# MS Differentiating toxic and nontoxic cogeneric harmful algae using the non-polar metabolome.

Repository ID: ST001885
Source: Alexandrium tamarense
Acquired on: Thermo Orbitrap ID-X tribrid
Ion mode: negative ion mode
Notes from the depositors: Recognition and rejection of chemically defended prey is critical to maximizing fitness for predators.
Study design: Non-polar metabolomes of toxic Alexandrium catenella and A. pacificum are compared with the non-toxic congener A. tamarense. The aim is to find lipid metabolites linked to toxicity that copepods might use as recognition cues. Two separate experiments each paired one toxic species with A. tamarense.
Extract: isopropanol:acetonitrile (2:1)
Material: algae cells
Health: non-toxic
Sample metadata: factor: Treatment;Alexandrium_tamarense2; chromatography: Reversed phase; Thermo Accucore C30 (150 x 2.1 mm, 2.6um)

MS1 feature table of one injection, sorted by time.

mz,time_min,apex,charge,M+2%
996.657,3.97,4.6e5,1,27
871.558,3.97,2.0e5,1,-
851.508,3.97,1.7e5,1,-
971.512,3.97,1.4e5,-,-
684.449,3.97,1.4e5,-,-
1040.902,3.97,3.4e5,1,-
1567.092,3.97,1.4e5,1,63
915.457,3.97,1.4e5,-,-
1107.318,3.97,1.1e5,-,-
487.020,3.97,1.1e5,-,-
745.541,3.98,3.4e5,1,-
1239.972,3.98,2.6e5,1,-
597.452,3.98,1.7e5,1,-
173.435,3.98,1.5e5,-,-
231.932,3.98,1.4e5,-,-
383.353,3.99,3.9e5,-,-
970.509,3.99,3.5e5,-,-
1066.917,3.99,3.4e5,1,-
697.526,3.99,3.1e5,1,-
771.518,3.99,2.8e5,1,30
705.531,3.99,2.0e5,1,-
750.553,3.99,1.6e5,1,-
786.529,3.99,1.6e5,1,34
358.994,3.99,1.2e5,-,-
300.992,3.99,1.1e5,-,-
583.414,4.00,5.6e5,1,-
790.561,4.00,4.8e5,1,-
725.481,4.00,4.4e5,1,-
835.569,4.00,3.3e5,-,-
651.484,4.00,2.3e5,1,-
1409.959,4.00,2.2e5,1,72
864.546,4.00,1.8e5,1,-
537.426,4.00,1.7e5,-,-
712.492,4.00,1.7e5,-,-
807.793,4.00,1.3e5,-,-
724.483,4.00,1.2e5,-,-
981.487,4.00,1.2e5,1,-
889.530,4.00,1.0e5,-,-
1173.714,4.01,6.1e5,1,30
459.409,4.01,5.8e5,1,31
501.396,4.01,4.4e5,1,-
1054.917,4.01,3.0e5,1,-
988.519,4.01,2.5e5,-,-
911.482,4.01,2.3e5,1,-
715.500,4.01,2.1e5,1,-
681.473,4.01,1.5e5,1,-
159.975,4.01,1.3e5,-,-
1105.914,4.01,1.2e5,1,-
699.465,4.02,4.1e5,1,-
668.493,4.02,4.1e5,-,-
648.453,4.02,3.9e5,1,-
655.515,4.02,3.7e5,1,-
495.443,4.02,2.5e5,-,-
913.586,4.02,2.1e5,1,-
949.570,4.02,1.3e5,-,-
698.468,4.02,1.1e5,-,-
761.499,4.02,1.1e5,-,-
607.567,4.03,3.9e5,1,-
1080.933,4.03,3.5e5,1,-
637.577,4.03,2.6e5,1,-
705.542,4.03,1.7e5,1,-
710.558,4.03,1.4e5,-,-
551.542,4.03,1.2e5,1,-
803.545,4.03,1.1e5,-,-
834.566,4.03,1.1e5,-,-
741.516,4.04,6.2e5,1,-
1025.254,4.04,3.0e5,1,83
679.527,4.04,1.3e5,-,-
622.586,4.04,1.3e5,-,-
391.001,4.05,1.3e5,-,-
1451.016,4.06,1.6e5,1,45
1616.112,4.06,1.3e5,1,56
1684.113,4.07,2.4e5,1,59
893.440,4.07,1.3e5,-,-
841.513,4.07,1.3e5,1,-
797.516,4.08,5.3e5,1,-
804.599,4.08,2.1e5,-,-
1221.783,4.08,1.2e5,1,-
1593.111,4.09,3.3e5,1,83
1610.018,4.09,2.1e5,1,-
619.567,4.09,4.9e5,1,-
197.808,4.09,4.8e5,-,-
1048.505,4.09,3.6e5,1,-
521.459,4.09,2.4e5,1,-
847.604,4.09,1.9e5,-,-
675.484,4.09,1.8e5,1,-
653.500,4.09,1.5e5,1,-
901.621,4.09,1.2e5,1,-
561.419,4.09,1.1e5,-,-
195.811,4.10,3.6e5,-,-
925.620,4.10,2.5e5,1,-
621.582,4.10,2.4e5,-,-
199.805,4.10,2.4e5,-,-
873.538,4.10,1.9e5,1,-
651.593,4.10,1.6e5,1,-
805.603,4.10,1.5e5,-,-
1009.592,4.10,1.4e5,-,-
1480.007,4.10,1.3e5,1,-
1015.530,4.10,1.3e5,-,-
798.573,4.10,1.3e5,1,-
882.559,4.10,1.2e5,1,-
1156.933,4.10,1.1e5,-,-
971.503,4.11,4.9e5,1,-
1417.982,4.11,4.4e5,1,48
661.468,4.11,3.5e5,1,-
495.454,4.11,2.2e5,1,-
869.558,4.11,1.4e5,-,-
774.500,4.12,5.6e5,-,-
714.532,4.12,4.8e5,1,9
721.461,4.12,2.1e5,-,-
516.428,4.12,2.1e5,-,-
825.531,4.12,1.5e5,1,-
929.489,4.12,1.1e5,-,-
586.484,4.13,3.6e5,1,-
1614.052,4.13,1.6e5,1,47
852.548,4.13,1.4e5,-,-
730.503,4.13,1.1e5,-,-
195.811,4.14,3.5e5,-,-
1571.055,4.14,3.3e5,1,52
645.450,4.14,1.5e5,-,-
168.836,4.14,1.4e5,-,-
172.830,4.14,1.3e5,-,-
551.469,4.14,1.1e5,-,-
817.657,4.14,1.1e5,1,-
170.833,4.15,1.8e5,-,-
1034.525,4.15,1.7e5,1,-
759.518,4.16,3.3e5,1,-
1597.069,4.16,2.6e5,1,97
776.532,4.16,2.4e5,1,-
812.509,4.16,2.1e5,1,32
622.460,4.16,1.5e5,-,-
1059.592,4.16,1.1e5,1,-
889.549,4.17,5.6e5,1,25
858.610,4.17,4.7e5,1,15
887.518,4.17,2.6e5,1,30
599.433,4.17,1.4e5,-,-
845.467,4.17,1.4e5,1,-
762.508,4.17,1.2e5,-,-
890.525,4.18,4.3e5,1,15
702.531,4.18,2.9e5,1,-
788.524,4.18,2.6e5,1,-
936.515,4.18,2.2e5,1,-
341.004,4.18,1.7e5,-,-
700.476,4.18,1.5e5,-,-
911.482,4.18,1.2e5,1,-
999.534,4.18,1.1e5,-,-
798.561,4.19,1.5e5,-,-
847.558,4.20,4.5e5,1,22
870.593,4.21,2.7e5,1,-
791.545,4.21,1.2e5,-,-
838.569,4.21,3.7e5,1,-
861.560,4.21,3.0e5,1,-
575.485,4.21,1.7e5,1,-
804.509,4.21,1.4e5,-,-
469.438,4.22,6.5e5,1,-
767.531,4.22,3.4e5,1,-
743.532,4.22,2.2e5,1,-
758.519,4.22,1.9e5,-,-
662.476,4.22,1.8e5,-,-
817.580,4.22,1.7e5,-,-
878.561,4.22,1.2e5,-,-
961.610,4.22,1.1e5,-,-
610.460,4.23,6.0e5,1,26
734.467,4.23,3.5e5,1,-
700.484,4.23,2.9e5,-,-
724.573,4.23,2.2e5,1,-
771.518,4.23,2.2e5,1,-
637.479,4.23,1.3e5,-,-
527.412,4.24,5.5e5,1,-
727.516,4.24,3.8e5,1,13
674.468,4.24,3.5e5,-,-
535.474,4.24,2.7e5,-,-
758.579,4.24,2.1e5,1,-
779.604,4.24,1.7e5,1,-
969.524,4.24,1.5e5,1,-
649.468,4.24,1.4e5,-,-
601.468,4.24,1.3e5,-,-
917.544,4.25,5.9e5,1,26
697.460,4.25,5.4e5,1,28
945.577,4.25,5.3e5,1,15
550.530,4.25,4.5e5,1,-
495.443,4.25,3.7e5,1,-
711.484,4.25,1.9e5,1,-
823.573,4.25,1.9e5,1,-
495.454,4.25,1.6e5,-,-
725.500,4.25,1.6e5,-,-
657.473,4.25,1.6e5,1,-
425.400,4.25,1.4e5,-,-
908.611,4.25,1.3e5,1,-
811.541,4.25,1.1e5,-,-
729.531,4.26,1.8e5,1,-
1397.974,4.26,1.7e5,1,-
846.610,4.26,1.7e5,1,-
631.458,4.26,1.7e5,-,-
1015.529,4.26,1.6e5,-,-
383.353,4.26,1.3e5,-,-
719.510,4.26,1.3e5,-,-
781.563,4.26,1.2e5,1,-
733.472,4.26,1.1e5,-,-
760.513,4.27,4.5e5,1,-
911.520,4.27,2.6e5,1,-
465.432,4.27,2.1e5,-,-
623.536,4.27,1.6e5,-,-
1251.943,4.27,1.5e5,1,-
713.500,4.27,1.4e5,-,-
536.478,4.27,1.3e5,-,-
1423.974,4.27,1.2e5,1,-
693.542,4.27,1.2e5,-,-
661.460,4.27,1.2e5,-,-
815.641,4.27,1.2e5,1,-
771.542,4.27,1.1e5,1,-
787.514,4.28,5.7e5,-,-
1043.560,4.28,5.3e5,1,32
821.467,4.28,4.8e5,1,-
949.620,4.28,3.4e5,1,-
565.556,4.28,2.2e5,1,-
819.484,4.28,1.9e5,-,-
810.537,4.28,1.7e5,-,-
1550.087,4.28,1.3e5,1,-
739.516,4.28,1.3e5,1,-
828.621,4.28,1.1e5,-,-
656.493,4.29,2.9e5,-,-
1287.733,4.29,2.5e5,1,39
1041.545,4.29,2.5e5,1,-
1121.334,4.29,2.0e5,1,-
760.522,4.29,2.0e5,-,-
633.582,4.29,1.9e5,1,-
627.483,4.29,1.7e5,1,-
922.551,4.29,1.4e5,-,-
875.530,4.29,1.1e5,-,-
170.833,4.30,3.1e5,-,-
1065.635,4.30,2.3e5,1,-
789.511,4.30,1.8e5,1,-
838.515,4.30,1.7e5,-,-
777.589,4.30,1.3e5,-,-
968.684,4.30,1.1e5,-,-
821.558,4.30,1.1e5,-,-
1423.054,4.31,3.6e5,1,42
1333.001,4.31,2.9e5,1,33
1623.158,4.31,1.6e5,1,81
529.427,4.32,4.7e5,1,-
830.592,4.32,3.8e5,1,-
927.636,4.32,2.5e5,1,-
1480.075,4.32,1.7e5,1,-
844.595,4.33,5.1e5,-,-
197.808,4.33,4.0e5,-,-
649.552,4.33,3.4e5,1,-
195.811,4.33,3.2e5,-,-
648.512,4.33,2.2e5,-,-
1272.016,4.33,1.9e5,1,-
199.805,4.33,1.9e5,-,-
770.434,4.33,1.5e5,-,-
231.932,4.33,1.5e5,-,-
841.536,4.33,1.8e5,1,-
1364.007,4.33,1.2e5,1,-
823.558,4.34,3.0e5,1,-
806.484,4.34,2.2e5,1,-
467.448,4.34,1.9e5,1,-
1383.016,4.35,6.3e5,1,58
677.608,4.35,5.1e5,1,-
588.499,4.35,3.7e5,-,-
702.531,4.35,2.9e5,1,-
713.492,4.35,2.3e5,1,-
481.463,4.35,2.1e5,1,-
600.499,4.35,1.7e5,1,-
174.829,4.35,1.7e5,-,-
951.636,4.35,1.4e5,-,-
521.470,4.35,1.3e5,-,-
761.594,4.35,1.2e5,-,-
714.532,4.35,1.1e5,-,-
693.604,4.35,1.1e5,-,-
170.833,4.36,6.4e5,-,-
168.836,4.36,4.6e5,-,-
172.830,4.36,4.1e5,-,-
797.558,4.36,2.1e5,-,-
549.490,4.36,1.6e5,1,-
172.832,4.36,1.6e5,-,-
872.626,4.36,1.6e5,1,-
703.515,4.36,1.5e5,-,-
483.454,4.36,1.4e5,-,-
981.667,4.36,1.2e5,-,-
1498.006,4.37,2.0e5,1,60
933.539,4.37,1.7e5,1,-
611.453,4.38,2.7e5,-,-
749.473,4.38,2.6e5,1,-
869.500,4.38,2.0e5,1,-
774.495,4.38,2.0e5,1,-
590.504,4.38,1.9e5,-,-
651.531,4.38,1.7e5,1,-
732.563,4.38,1.5e5,-,-
255.233,4.38,1.5e5,-,-
979.652,4.38,1.1e5,1,-
675.568,4.39,2.6e5,-,-
1260.017,4.39,2.0e5,1,-
614.500,4.39,1.8e5,1,-
1348.961,4.39,1.6e5,-,-
798.561,4.39,1.4e5,-,-
647.598,4.39,1.3e5,1,-
719.452,4.39,1.3e5,-,-
705.531,4.39,1.2e5,-,-
723.557,4.40,1.2e5,-,-
1027.566,4.41,4.1e5,1,-
721.502,4.41,3.4e5,1,-
728.547,4.41,2.1e5,1,-
479.448,4.41,1.7e5,-,-
1354.999,4.41,1.7e5,1,-
766.505,4.41,1.2e5,-,-
658.472,4.42,6.4e5,1,-
772.522,4.42,4.8e5,1,-
1099.664,4.42,4.5e5,1,22
663.593,4.42,2.0e5,-,-
1347.959,4.42,1.9e5,-,-
734.499,4.42,1.4e5,-,-
821.534,4.42,1.4e5,-,-
1074.871,4.42,1.3e5,1,-
987.524,4.42,1.1e5,-,-
629.981,4.42,1.1e5,-,-
659.505,4.43,2.6e5,-,-
721.526,4.43,2.1e5,1,-
642.490,4.43,1.9e5,-,-
607.458,4.43,1.8e5,-,-
537.490,4.43,1.2e5,-,-
1184.997,4.44,1.6e5,-,-
770.480,4.44,1.3e5,-,-
405.016,4.44,1.3e5,-,-
435.007,4.44,1.2e5,-,-
419.032,4.44,1.2e5,-,-
997.519,4.44,1.1e5,-,-
1185.994,4.45,5.9e5,1,35
985.519,4.45,5.6e5,-,-
552.465,4.45,4.4e5,1,-
1043.561,4.45,4.1e5,1,-
1118.934,4.45,2.8e5,-,-
1286.032,4.45,2.4e5,1,54
1141.971,4.45,2.3e5,1,-
687.484,4.45,2.2e5,-,-
535.474,4.45,2.1e5,-,-
636.276,4.45,2.0e5,-,-
1204.952,4.45,1.5e5,-,-
691.624,4.45,1.5e5,-,-
1437.067,4.45,1.5e5,1,-
519.027,4.45,1.4e5,-,-
1466.973,4.45,1.4e5,-,-
882.683,4.45,1.4e5,1,-
910.591,4.45,1.3e5,-,-
755.531,4.45,1.1e5,-,-
677.547,4.45,6.4e5,1,-
746.488,4.45,4.2e5,1,-
1267.055,4.45,2.1e5,1,-
717.506,4.45,1.2e5,-,-
1040.599,4.45,1.2e5,-,-
689.511,4.46,2.6e5,1,-
689.547,4.46,2.4e5,1,-
815.508,4.46,1.5e5,1,-
1091.666,4.46,1.5e5,-,-
754.493,4.46,1.3e5,-,-
1337.026,4.47,6.6e5,1,40
1213.984,4.47,4.6e5,1,32
986.522,4.47,4.4e5,1,-
841.522,4.47,4.4e5,1,-
915.545,4.47,3.3e5,1,-
873.459,4.47,3.2e5,-,-
837.529,4.47,2.2e5,1,-
731.522,4.47,2.1e5,-,-
688.425,4.47,1.9e5,-,-
728.514,4.47,1.6e5,-,-
168.836,4.47,1.3e5,-,-
706.435,4.47,1.2e5,-,-
1027.655,4.47,1.1e5,1,-
847.444,4.47,1.1e5,-,-
1125.680,4.48,4.0e5,1,28
928.834,4.48,3.7e5,1,-
967.634,4.48,3.3e5,1,-
1080.634,4.48,2.7e5,1,-
1201.745,4.48,2.5e5,1,-
1119.937,4.48,2.3e5,-,-
1017.650,4.48,2.2e5,1,-
1001.550,4.48,2.0e5,1,-
630.487,4.48,1.9e5,-,-
1075.784,4.48,1.6e5,-,-
1039.596,4.48,1.4e5,-,-
970.653,4.48,1.4e5,-,-
807.530,4.48,1.4e5,-,-
684.542,4.48,1.4e5,-,-
939.600,4.48,1.4e5,-,-
831.595,4.48,1.2e5,-,-
1074.780,4.48,1.2e5,-,-
721.671,4.48,1.1e5,-,-
673.517,4.48,1.1e5,-,-
903.636,4.49,3.4e5,1,-
965.618,4.49,2.7e5,1,-
173.436,4.49,2.4e5,-,-
485.274,4.49,2.4e5,-,-
993.649,4.49,2.3e5,1,-
1103.729,4.49,2.3e5,1,-
992.637,4.49,2.2e5,-,-
673.472,4.49,2.2e5,-,-
991.634,4.49,2.1e5,-,-
857.594,4.49,1.8e5,-,-
1293.071,4.49,1.7e5,1,-
